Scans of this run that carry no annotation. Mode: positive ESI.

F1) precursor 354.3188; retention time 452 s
m/z | 331.3009 | 313.2924 | 332.3085 | 79.0230 | 117.0749 | 99.0619 | 77.0045 | 338.3415 | 85.0991 | 349.3150 | 107.0514 | 101.0406 | 77.9989 | 131.0898 | 267.2695 | 295.2848 | 167.1241 | 162.0992 | 118.0713 | 83.0839 | 313.2333 | 336.2171
Intensity | 100 | 36 | 20 | 17 | 17 | 12 | 12 | 12 | 9 | 9 | 8 | 8 | 7 | 7 | 7 | 7 | 7 | 7 | 7 | 6 | 6 | 6

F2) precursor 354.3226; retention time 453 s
m/z | 331.3004 | 354.3186 | 332.3083 | 313.2953 | 117.0729 | 113.0769 | 127.0973 | 314.3009 | 310.3126 | 243.0647 | 229.2042 | 95.0151 | 350.3419 | 219.1715 | 333.2980 | 121.0694 | 231.2218 | 88.0598 | 103.0559 | 247.2173 | 147.0818 | 149.0980
Intensity | 100 | 64 | 23 | 18 | 16 | 14 | 14 | 11 | 11 | 10 | 9 | 9 | 9 | 9 | 9 | 8 | 8 | 8 | 8 | 7 | 6 | 6

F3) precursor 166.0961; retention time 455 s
m/z | 166.0971 | 124.0871 | 143.9702 | 84.0420 | 125.0968 | 123.0741 | 123.0899 | 149.0235 | 150.0637
Intensity | 100 | 49 | 7 | 5 | 5 | 5 | 4 | 3 | 3

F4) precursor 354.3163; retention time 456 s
m/z | 331.3033 | 354.3185 | 313.2942 | 77.0055 | 147.0832 | 332.2991 | 131.0889 | 349.3024 | 95.0155 | 99.0616 | 117.0742 | 75.0248 | 216.9515 | 113.0791 | 314.2886 | 279.1861 | 335.2042 | 139.1484 | 107.0538 | 121.0714 | 79.0195 | 329.8815
Intensity | 100 | 56 | 34 | 21 | 16 | 16 | 14 | 12 | 9 | 8 | 8 | 7 | 7 | 6 | 6 | 6 | 6 | 5 | 5 | 5 | 5 | 5

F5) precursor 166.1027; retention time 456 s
m/z | 166.0990 | 124.0871 | 125.0896 | 125.9667 | 77.0035 | 150.0655 | 126.0815 | 150.1175 | 109.0375
Intensity | 100 | 95 | 19 | 8 | 6 | 5 | 5 | 4 | 4

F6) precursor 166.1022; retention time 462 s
m/z | 124.0867 | 148.0886 | 125.0783 | 124.1139 | 86.0986 | 125.0964 | 149.0916
Intensity | 100 | 18 | 12 | 12 | 9 | 9 | 8

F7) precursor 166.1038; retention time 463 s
m/z | 124.0871 | 125.0838 | 148.0818 | 125.0692
Intensity | 100 | 6 | 6 | 5

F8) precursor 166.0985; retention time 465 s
m/z | 166.0973 | 124.0865 | 83.0564 | 125.0854 | 84.0434 | 121.0784 | 142.9667
Intensity | 100 | 68 | 15 | 8 | 6 | 6 | 4

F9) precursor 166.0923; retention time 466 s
m/z | 124.0882 | 84.0424 | 125.0871 | 123.0803 | 82.0648 | 108.0676 | 125.0694 | 126.0714 | 139.0634 | 110.0560
Intensity | 100 | 19 | 13 | 9 | 8 | 8 | 7 | 7 | 7 | 6

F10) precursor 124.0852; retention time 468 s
m/z | 124.0867 | 83.0596 | 84.0468
Intensity | 100 | 1 | 1

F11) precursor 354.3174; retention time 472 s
m/z | 331.3005 | 313.2963 | 75.0252 | 77.0042 | 97.0471 | 147.0829 | 95.0165 | 295.2793 | 349.3099 | 332.3001 | 119.0754 | 131.0950 | 326.8288 | 113.0793 | 97.0984 | 118.0737 | 139.1474 | 331.2359 | 333.2926 | 127.0929 | 288.1592 | 332.3509
Intensity | 100 | 39 | 21 | 17 | 13 | 11 | 10 | 10 | 10 | 9 | 9 | 8 | 8 | 7 | 7 | 7 | 7 | 7 | 7 | 6 | 6 | 6

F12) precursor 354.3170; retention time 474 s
m/z | 331.3025 | 354.3218 | 313.2955 | 314.2954 | 332.3015 | 77.0045 | 349.3083 | 147.0823 | 333.3085 | 79.0191 | 97.1074 | 125.1279 | 85.0490 | 99.0634 | 123.1212 | 83.0838 | 159.1136
Intensity | 100 | 58 | 22 | 21 | 15 | 9 | 8 | 7 | 7 | 6 | 6 | 5 | 5 | 5 | 5 | 4 | 4

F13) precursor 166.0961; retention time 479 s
m/z | 166.0979 | 124.0876 | 148.0928 | 124.0479 | 84.0433 | 125.0683 | 142.9641 | 155.9767 | 125.0972
Intensity | 100 | 78 | 8 | 5 | 5 | 5 | 4 | 4 | 3

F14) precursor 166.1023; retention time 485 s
m/z | 124.0854 | 84.0423 | 149.0831 | 125.0830 | 148.0879
Intensity | 100 | 21 | 12 | 9 | 9

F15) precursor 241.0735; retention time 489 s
m/z | 146.0419 | 162.9048 | 85.0997 | 98.0571 | 217.1454 | 223.0685 | 172.1151 | 210.8817 | 89.0595
Intensity | 100 | 94 | 78 | 78 | 78 | 78 | 75 | 66 | 59

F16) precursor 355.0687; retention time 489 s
m/z | 331.3029 | 332.3080 | 313.2962 | 333.3046 | 75.0241 | 295.2898 | 117.0732 | 338.3484 | 93.0364 | 355.0696 | 91.0614 | 77.0060 | 147.0829 | 149.0824 | 165.1043 | 349.3054 | 314.2919 | 97.0111 | 130.0840 | 183.0611 | 187.1418 | 239.2147
Intensity | 100 | 43 | 22 | 19 | 14 | 13 | 12 | 12 | 11 | 10 | 9 | 8 | 8 | 8 | 8 | 8 | 8 | 7 | 7 | 7 | 7 | 7

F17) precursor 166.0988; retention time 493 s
m/z | 166.0965 | 124.0866 | 148.0896 | 107.0885 | 151.0994 | 148.1224
Intensity | 100 | 49 | 12 | 6 | 4 | 4

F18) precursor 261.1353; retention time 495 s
m/z | 235.1583 | 247.1664 | 126.0286
Intensity | 100 | 85 | 69

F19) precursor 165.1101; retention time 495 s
m/z | 124.0872 | 165.1121 | 148.0938 | 83.0593 | 119.9491 | 120.0850 | 125.0825 | 84.0433 | 123.0934 | 131.0726
Intensity | 100 | 27 | 10 | 9 | 9 | 7 | 6 | 6 | 6 | 5

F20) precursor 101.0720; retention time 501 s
m/z | 101.0703 | 94.0112
Intensity | 100 | 8

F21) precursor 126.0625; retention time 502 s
m/z | 126.0659 | 102.9495 | 116.9708 | 84.0501 | 85.0661
Intensity | 100 | 12 | 12 | 11 | 10

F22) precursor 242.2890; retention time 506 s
m/z | 197.0980 | 225.9035 | 113.0967 | 208.1180 | 186.1007
Intensity | 100 | 74 | 69 | 69 | 63

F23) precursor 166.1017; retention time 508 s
m/z | 124.0867 | 149.0631 | 125.0878 | 125.1060 | 151.0642 | 84.0425 | 124.0387 | 123.1417
Intensity | 100 | 9 | 7 | 6 | 6 | 5 | 5 | 5

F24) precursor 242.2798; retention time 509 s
m/z | 85.1014 | 122.0754 | 225.0805 | 160.0715 | 214.0903
Intensity | 100 | 23 | 23 | 20 | 20

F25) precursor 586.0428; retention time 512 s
m/z | 586.0446 | 558.0130 | 331.9605 | 518.1606 | 290.0079 | 476.0171 | 570.1548 | 228.9038 | 147.0430 | 77.9897 | 191.9879 | 243.1176 | 254.8612 | 373.9630 | 558.1121 | 204.9729 | 468.6756 | 238.0213 | 287.9509 | 456.9778 | 582.3763 | 177.1084
Intensity | 100 | 50 | 17 | 14 | 12 | 12 | 11 | 10 | 10 | 10 | 9 | 9 | 9 | 9 | 9 | 9 | 9 | 8 | 8 | 8 | 8 | 8

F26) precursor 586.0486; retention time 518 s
m/z | 586.0510 | 558.0067 | 168.0349 | 455.9832 | 243.9363 | 559.0105 | 101.0997 | 456.0589 | 316.9423 | 113.9933 | 126.0500 | 245.9383 | 539.2812 | 393.9655 | 129.9444 | 246.9259 | 583.8626 | 116.0684 | 190.8981 | 224.1295 | 583.2017 | 411.9766
Intensity | 100 | 46 | 15 | 14 | 11 | 11 | 11 | 10 | 10 | 9 | 8 | 8 | 8 | 8 | 8 | 8 | 8 | 7 | 7 | 7 | 7 | 7

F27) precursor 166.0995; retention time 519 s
m/z | 166.0972 | 124.0866 | 84.0457 | 125.0889 | 125.0718 | 120.0803 | 82.0248 | 148.0855 | 85.0383 | 150.0655
Intensity | 100 | 82 | 14 | 12 | 10 | 6 | 4 | 4 | 4 | 3

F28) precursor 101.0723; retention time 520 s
m/z | 101.0713 | 100.0765
Intensity | 100 | 26

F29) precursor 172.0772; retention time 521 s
m/z | 130.0616 | 131.0625 | 141.9638 | 146.9971 | 132.0532
Intensity | 100 | 8 | 7 | 5 | 5

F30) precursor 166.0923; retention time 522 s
m/z | 124.0869 | 125.0713 | 125.0920 | 148.0886 | 84.0467 | 142.9401 | 127.0517 | 123.8332 | 83.0610 | 116.1519 | 151.0163
Intensity | 100 | 11 | 9 | 9 | 8 | 5 | 5 | 5 | 5 | 4 | 4

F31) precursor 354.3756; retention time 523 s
m/z | 354.3717 | 310.1824 | 338.3368 | 151.0744 | 339.3518 | 331.9405 | 157.0366 | 274.0685 | 295.1974 | 244.9320 | 208.2132 | 150.0687 | 319.2974 | 293.2159
Intensity | 100 | 9 | 8 | 8 | 7 | 7 | 7 | 7 | 6 | 6 | 6 | 5 | 5 | 4

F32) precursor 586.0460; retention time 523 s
m/z | 586.0441 | 558.0145 | 559.0135 | 584.4080 | 245.9413 | 148.0478 | 87.0420 | 208.9302 | 421.6581 | 526.8453 | 349.9641 | 117.0882 | 582.9504 | 397.2407 | 250.9211 | 156.9895 | 559.7407 | 169.0317 | 184.1300 | 582.3321 | 434.2417 | 184.0960
Intensity | 100 | 32 | 17 | 15 | 13 | 13 | 12 | 11 | 10 | 10 | 9 | 9 | 9 | 9 | 8 | 8 | 8 | 8 | 8 | 8 | 8 | 7

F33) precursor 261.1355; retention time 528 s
m/z | 261.1316 | 247.0618 | 203.0297 | 219.9958 | 242.1339
Intensity | 100 | 5 | 5 | 5 | 4

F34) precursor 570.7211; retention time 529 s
m/z | 570.7180 | 190.8969 | 199.2015 | 117.1015 | 290.8313 | 273.1876 | 126.0047 | 83.0842 | 489.9890 | 204.1563 | 442.3193 | 135.0794 | 175.1285 | 264.8087 | 567.5649 | 100.0821 | 203.1265 | 298.3159 | 223.1310 | 271.1956 | 87.0402 | 403.0118
Intensity | 100 | 13 | 11 | 11 | 11 | 11 | 10 | 10 | 9 | 9 | 9 | 8 | 8 | 8 | 8 | 8 | 8 | 8 | 8 | 8 | 7 | 7

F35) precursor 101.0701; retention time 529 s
m/z | 101.0707 | 100.0755 | 100.0496
Intensity | 100 | 17 | 4

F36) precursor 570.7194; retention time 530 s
m/z | 570.7228 | 492.9923 | 292.0871 | 266.2869 | 154.0850 | 236.0830 | 553.4586 | 217.1873 | 247.8353 | 373.0765 | 278.2487 | 567.5768 | 569.1967 | 188.1151 | 312.2965 | 162.0913 | 304.9500 | 186.1130 | 211.0552 | 284.2608 | 91.0655 | 234.1672
Intensity | 100 | 15 | 12 | 12 | 12 | 12 | 12 | 11 | 10 | 10 | 10 | 10 | 10 | 9 | 9 | 9 | 9 | 8 | 8 | 8 | 8 | 8

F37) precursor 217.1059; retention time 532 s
m/z | 217.1054 | 100.0623 | 95.0164 | 121.0731 | 152.1074 | 157.0233 | 130.0706
Intensity | 100 | 7 | 6 | 6 | 6 | 6 | 4

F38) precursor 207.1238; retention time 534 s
m/z | 207.1259 | 165.1145 | 148.0859 | 124.0857 | 150.0687 | 149.0588 | 188.0667 | 166.0983 | 83.0587 | 188.1045
Intensity | 100 | 82 | 21 | 19 | 12 | 11 | 11 | 10 | 6 | 6

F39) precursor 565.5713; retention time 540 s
m/z | 565.5659 | 310.3116 | 282.2807 | 299.3015 | 117.0909 | 283.2860 | 327.3370 | 281.3002 | 309.3279 | 311.3183 | 204.1536 | 562.3193 | 175.1302 | 166.1330 | 328.3347 | 563.3823 | 233.1797 | 309.7652 | 549.5131 | 118.0922 | 146.1126 | 563.5405
Intensity | 100 | 74 | 68 | 22 | 20 | 16 | 10 | 10 | 10 | 10 | 9 | 8 | 7 | 6 | 5 | 5 | 4 | 4 | 4 | 4 | 4 | 3

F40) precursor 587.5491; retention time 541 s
m/z | 587.5428 | 558.0150 | 586.0488 | 81.0309 | 117.0979 | 287.9398 | 583.8792 | 146.1121 | 302.2118 | 275.2212 | 584.4828 | 322.1915 | 244.1769 | 349.9611 | 87.0585 | 118.0936 | 90.9731 | 311.7405 | 351.9520 | 371.7992 | 175.1463 | 218.0728
Intensity | 100 | 55 | 37 | 27 | 15 | 13 | 13 | 12 | 11 | 10 | 10 | 9 | 8 | 8 | 8 | 8 | 8 | 8 | 8 | 8 | 8 | 8

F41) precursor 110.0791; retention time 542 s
m/z | 87.0032 | 96.0102
Intensity | 100 | 62

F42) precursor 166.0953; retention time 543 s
m/z | 166.0976 | 124.0867 | 148.0866 | 84.0460 | 125.0854 | 149.0833
Intensity | 100 | 56 | 8 | 4 | 4 | 4

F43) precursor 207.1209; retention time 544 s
m/z | 165.1115 | 207.1228 | 148.0871 | 166.1012 | 124.0881 | 150.0683 | 125.0909 | 125.0691 | 167.0992 | 83.0622 | 168.0803 | 104.0475 | 143.9922 | 166.0724
Intensity | 100 | 77 | 41 | 29 | 11 | 10 | 7 | 6 | 6 | 6 | 5 | 5 | 4 | 4

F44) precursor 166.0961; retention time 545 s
m/z | 166.0982 | 124.0870 | 125.0896
Intensity | 100 | 61 | 4

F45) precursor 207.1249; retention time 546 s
m/z | 207.1255 | 165.1169 | 124.0845 | 83.0583 | 150.0695 | 148.0878 | 166.1011 | 166.0666 | 167.0364 | 190.0998 | 122.0836 | 163.0826 | 136.9702 | 147.0553 | 107.0567 | 150.1029 | 125.1049
Intensity | 100 | 36 | 23 | 21 | 21 | 12 | 9 | 8 | 8 | 8 | 6 | 5 | 5 | 5 | 5 | 5 | 4

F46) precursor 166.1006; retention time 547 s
m/z | 166.0975 | 124.0873 | 148.0860 | 125.0750 | 83.0598 | 84.0448
Intensity | 100 | 64 | 4 | 3 | 3 | 3

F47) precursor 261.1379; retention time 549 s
m/z | 177.0969 | 203.1336 | 184.0864 | 242.8694 | 175.0631 | 218.1373 | 220.1549 | 233.1192 | 150.1144 | 222.1687 | 166.9732
Intensity | 100 | 74 | 64 | 57 | 55 | 52 | 52 | 50 | 45 | 43 | 40

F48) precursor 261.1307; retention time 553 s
m/z | 261.1324 | 176.0952 | 124.9552 | 203.1060 | 159.9689 | 259.2851 | 201.0677 | 217.1158
Intensity | 100 | 4 | 4 | 4 | 3 | 3 | 3 | 3

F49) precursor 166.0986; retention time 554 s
m/z | 166.0979 | 124.0863 | 125.0889 | 148.0897 | 84.0423
Intensity | 100 | 84 | 8 | 7 | 4

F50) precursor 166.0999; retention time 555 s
m/z | 166.0975 | 124.0872 | 125.0859 | 83.0589
Intensity | 100 | 74 | 11 | 6

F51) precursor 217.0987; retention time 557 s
m/z | 164.0526 | 193.0542 | 136.0387 | 124.0873 | 157.0821 | 162.1067
Intensity | 100 | 97 | 93 | 86 | 83 | 62

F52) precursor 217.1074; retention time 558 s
m/z | 217.1038 | 158.0195 | 101.9612 | 215.0960 | 160.1073 | 136.0384 | 163.0835
Intensity | 100 | 8 | 8 | 8 | 6 | 5 | 5

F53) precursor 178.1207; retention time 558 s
m/z | 178.1230 | 119.0501 | 122.0609 | 161.1133 | 91.0532 | 137.0691 | 136.0856
Intensity | 100 | 22 | 12 | 11 | 8 | 7 | 5

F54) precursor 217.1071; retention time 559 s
m/z | 217.1033 | 80.9494 | 136.0585 | 200.0961 | 161.0695 | 146.0738 | 189.1230 | 157.0767 | 191.1190 | 135.9252 | 174.1005 | 137.0697 | 190.1071 | 123.1159
Intensity | 100 | 10 | 9 | 8 | 8 | 7 | 7 | 7 | 7 | 6 | 6 | 5 | 5 | 5

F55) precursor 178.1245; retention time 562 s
m/z | 178.1260 | 151.1020 | 119.0473 | 136.0929 | 121.0679 | 135.1044 | 137.0836 | 159.9994 | 138.0988 | 91.0552 | 125.0816 | 118.0060
Intensity | 100 | 18 | 15 | 13 | 10 | 9 | 8 | 8 | 7 | 7 | 6 | 6

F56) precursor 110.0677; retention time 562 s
m/z | 110.0712 | 99.5132 | 92.0494
Intensity | 100 | 8 | 6

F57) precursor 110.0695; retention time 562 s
m/z | 110.0710 | 77.0370 | 84.0627
Intensity | 100 | 3 | 3

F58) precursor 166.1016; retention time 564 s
m/z | 166.0978 | 124.0871 | 125.0845 | 84.0442 | 148.0879 | 83.0604
Intensity | 100 | 71 | 6 | 5 | 5 | 3

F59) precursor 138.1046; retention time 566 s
m/z | 138.1027 | 96.0176 | 97.0776 | 98.0950 | 95.0819
Intensity | 100 | 9 | 9 | 9 | 7

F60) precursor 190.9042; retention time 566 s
m/z | 87.9799 | 173.0805 | 147.0945 | 134.0673 | 174.0901 | 148.0134 | 145.0853 | 104.0465 | 105.0029 | 175.0904 | 167.9946 | 148.0877 | 149.0694 | 107.0572 | 190.9024
Intensity | 100 | 75 | 68 | 60 | 60 | 57 | 55 | 53 | 51 | 49 | 47 | 45 | 42 | 34 | 32

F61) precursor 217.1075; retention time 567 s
m/z | 217.1066 | 157.0283 | 174.0740 | 176.0795 | 80.9500 | 178.0951 | 145.1033 | 147.0902 | 177.1088 | 201.1080 | 133.0780 | 158.0388 | 184.0853 | 137.0993 | 158.0703
Intensity | 100 | 8 | 7 | 6 | 5 | 5 | 4 | 4 | 4 | 4 | 4 | 4 | 4 | 4 | 4

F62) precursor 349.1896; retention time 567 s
m/z | 349.1862 | 347.1747 | 232.1050 | 127.0568 | 213.0930 | 309.1862 | 226.1799 | 249.1055 | 268.9999 | 228.2032 | 221.1100 | 310.2123 | 333.1578 | 233.0232 | 180.9839 | 187.0686 | 190.9041 | 217.1369 | 222.1489 | 347.1192 | 283.2481 | 184.8913
Intensity | 100 | 13 | 8 | 8 | 8 | 7 | 7 | 7 | 7 | 7 | 6 | 6 | 6 | 6 | 6 | 6 | 6 | 6 | 6 | 5 | 5 | 4

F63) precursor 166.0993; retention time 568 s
m/z | 166.0976 | 124.0868 | 125.0853 | 84.0438 | 83.0611
Intensity | 100 | 63 | 10 | 3 | 3

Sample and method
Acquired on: maXis
Study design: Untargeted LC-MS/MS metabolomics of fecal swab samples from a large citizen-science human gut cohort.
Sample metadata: run type: blank
Dataset: AmericanGut3K dataset
